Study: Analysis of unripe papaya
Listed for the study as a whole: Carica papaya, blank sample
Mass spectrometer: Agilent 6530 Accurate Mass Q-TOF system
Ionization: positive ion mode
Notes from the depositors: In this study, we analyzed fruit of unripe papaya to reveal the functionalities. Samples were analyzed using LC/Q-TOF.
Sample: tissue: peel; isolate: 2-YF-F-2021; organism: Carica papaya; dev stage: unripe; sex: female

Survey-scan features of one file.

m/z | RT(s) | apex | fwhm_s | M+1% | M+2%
139.965 | 281 | 1.6e3 | 3 | - | -
113.966 | 281 | 2.0e3 | 3 | - | -
116.981 | 281 | 1.2e3 | 1 | - | -
109.944 | 282 | 1.4e3 | 16 | - | -
159.970 | 283 | 1.6e3 | 13 | - | -
172.974 | 283 | 1.6e3 | 4 | - | -
191.954 | 284 | 1.4e3 | 21 | - | -
140.957 | 284 | 2.1e3 | 2 | - | -
159.965 | 284 | 1.3e3 | 2 | - | -
98.979 | 285 | 1.7e3 | 2 | - | -
131.931 | 285 | 1.4e3 | 6 | - | -
91.054 | 285 | 1.2e3 | 5 | - | -
98.981 | 285 | 2.1e3 | 10 | - | -
186.959 | 286 | 1.9e3 | 4 | - | -
191.956 | 287 | 1.2e3 | 4 | - | -
77.501 | 287 | 1.4e3 | 2 | - | -
139.967 | 288 | 1.5e3 | 12 | - | -
156.970 | 288 | 1.4e3 | 6 | - | -
122.053 | 288 | 2.8e3 | 20 | - | -
143.960 | 289 | 1.2e3 | 29 | - | -
176.027 | 290 | 1.2e3 | 4 | - | -
156.972 | 290 | 1.4e3 | 3 | - | -
182.980 | 290 | 2.7e3 | 2 | - | -
100.935 | 290 | 1.5e3 | 16 | - | -
116.979 | 290 | 1.4e3 | 8 | - | -
694.139 | 290 | 1.3e3 | 15 | - | -
270.132 | 290 | 1.3e3 | 9 | - | -
131.930 | 291 | 1.4e3 | 6 | - | -
154.966 | 292 | 1.2e3 | 4 | - | -
175.014 | 292 | 1.2e3 | 2 | - | -
140.956 | 293 | 2.4e3 | 14 | - | -
172.974 | 294 | 1.7e3 | 21 | - | -
102.013 | 294 | 1.3e3 | 10 | - | -
142.965 | 295 | 1.9e3 | 4 | - | -
129.969 | 295 | 1.3e3 | 11 | - | -
133.067 | 296 | 1.9e3 | 3 | - | -
139.964 | 296 | 1.9e3 | 5 | - | -
149.044 | 296 | 1.4e3 | 19 | - | -
116.982 | 296 | 1.2e3 | 2 | - | -
959.964 | 296 | 1.7e3 | 20 | - | -
186.961 | 297 | 2.2e3 | 6 | - | -
98.981 | 298 | 2.3e3 | 21 | - | -
175.018 | 298 | 1.5e3 | 17 | - | -
109.945 | 298 | 1.2e3 | 6 | - | -
249.995 | 298 | 2.2e3 | 61 | - | -
176.026 | 299 | 1.4e3 | 7 | - | -
124.963 | 299 | 1.3e3 | 15 | - | -
149.042 | 300 | 1.4e3 | 4 | - | -
100.934 | 300 | 1.3e3 | 6 | - | -
186.960 | 302 | 1.9e3 | 6 | - | -
176.025 | 303 | 1.3e3 | 2 | - | -
204.984 | 303 | 1.2e3 | 12 | - | -
232.978 | 303 | 2.9e3 | 2 | - | -
139.965 | 303 | 1.8e3 | 11 | - | -
131.930 | 303 | 1.5e3 | 11 | - | -
156.971 | 303 | 1.6e3 | 10 | - | -
89.940 | 303 | 1.5e3 | 133 | - | -
142.965 | 304 | 1.5e3 | 2 | - | -
149.045 | 304 | 1.4e3 | 13 | - | -
175.017 | 304 | 1.4e3 | 12 | - | -
100.937 | 306 | 1.2e3 | 1 | - | -
129.969 | 307 | 1.3e3 | 7 | - | -
176.025 | 307 | 1.2e3 | 5 | - | -
129.972 | 308 | 1.2e3 | 2 | - | -
159.969 | 308 | 1.3e3 | 11 | - | -
191.954 | 309 | 1.4e3 | 11 | - | -
112.957 | 310 | 1.9e3 | 6 | - | -
159.969 | 310 | 1.4e3 | 14 | - | -
139.967 | 311 | 1.4e3 | 8 | - | -
116.979 | 311 | 1.8e3 | 22 | - | -
172.971 | 311 | 1.7e3 | 8 | - | -
140.955 | 312 | 2.3e3 | 25 | - | -
131.934 | 312 | 1.3e3 | 2 | - | -
186.965 | 313 | 1.3e3 | 2 | - | -
154.966 | 316 | 1.4e3 | 7 | - | -
116.981 | 316 | 1.3e3 | 4 | - | -
176.027 | 316 | 1.3e3 | 6 | - | -
175.016 | 317 | 1.4e3 | 12 | - | -
149.044 | 317 | 1.5e3 | 10 | - | -
200.000 | 318 | 2.3e3 | 104 | - | -
191.955 | 319 | 1.3e3 | 5 | - | -
112.957 | 320 | 2.2e3 | 20 | - | -
77.501 | 321 | 1.4e3 | 5 | - | -
143.960 | 322 | 1.3e3 | 19 | - | -
109.944 | 322 | 1.3e3 | 29 | - | -
694.138 | 323 | 1.3e3 | 9 | - | -
172.973 | 323 | 1.5e3 | 2 | - | -
100.937 | 323 | 1.4e3 | 3 | - | -
156.971 | 324 | 1.6e3 | 11 | - | -
186.960 | 324 | 1.9e3 | 11 | - | -
172.968 | 325 | 1.5e3 | 2 | - | -
98.979 | 327 | 2.1e3 | 18 | - | -
131.931 | 327 | 1.5e3 | 19 | - | -
156.968 | 328 | 1.2e3 | 4 | - | -
126.966 | 328 | 1.2e3 | 6 | - | -
154.966 | 328 | 1.4e3 | 5 | - | -
121.140 | 329 | 1.4e3 | 2 | - | -
176.930 | 329 | 2.8e3 | 41 | - | -
186.958 | 330 | 1.7e3 | 1 | - | -
116.978 | 330 | 1.3e3 | 5 | - | -
